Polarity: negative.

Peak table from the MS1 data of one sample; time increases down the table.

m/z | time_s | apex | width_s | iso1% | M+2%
114.932 | 1045 | 1.5e1 | 3 | - | -
926.224 | 1045 | 2.0e1 | 7 | - | -
150.887 | 1046 | 1.7e1 | 5 | - | -
184.860 | 1046 | 1.7e1 | 6 | - | -
118.899 | 1047 | 3.1e1 | 34 | - | -
705.507 | 1047 | 7.6e0 | 5 | - | -
749.435 | 1047 | 6.6e0 | 5 | - | -
249.165 | 1047 | 5.1e0 | 5 | - | -
263.162 | 1047 | 2.2e1 | 6 | - | -
339.197 | 1047 | 1.7e1 | 4 | - | -
655.426 | 1047 | 1.0e1 | 5 | - | -
731.479 | 1047 | 9.1e0 | 4 | - | -
926.210 | 1048 | 1.8e1 | 4 | - | -
819.502 | 1049 | 1.5e1 | 5 | - | -
711.491 | 1049 | 1.1e1 | 5 | - | -
219.820 | 1049 | 1.4e1 | 9 | - | -
735.527 | 1050 | 1.2e1 | 6 | 50 | -
125.930 | 1050 | 9.7e0 | 6 | - | -
572.431 | 1050 | 1.4e1 | 7 | - | -
915.662 | 1051 | 2.5e1 | 7 | - | -
198.866 | 1051 | 1.3e1 | 4 | - | -
201.851 | 1051 | 2.7e1 | 5 | - | -
293.178 | 1051 | 1.7e1 | 6 | - | -
182.979 | 1051 | 1.1e1 | 4 | - | -
150.888 | 1052 | 1.4e1 | 4 | - | -
120.896 | 1052 | 1.3e1 | 5 | - | -
201.854 | 1052 | 3.8e1 | 7 | - | -
806.613 | 1052 | 2.5e1 | 9 | - | -
887.646 | 1052 | 2.3e1 | 5 | - | -
493.340 | 1052 | 6.4e0 | 3 | - | -
926.205 | 1053 | 2.1e1 | 7 | - | -
713.176 | 1053 | 2.1e1 | 5 | 71 | -
195.814 | 1053 | 1.0e1 | 7 | - | -
637.149 | 1053 | 9.1e0 | 7 | - | -
138.884 | 1053 | 7.1e0 | 7 | - | -
795.547 | 1053 | 7.1e0 | 5 | - | -
790.226 | 1053 | 6.1e0 | 7 | - | -
222.836 | 1054 | 1.7e1 | 3 | - | -
692.522 | 1054 | 1.6e1 | 3 | - | -
915.641 | 1054 | 3.1e1 | 3 | - | -
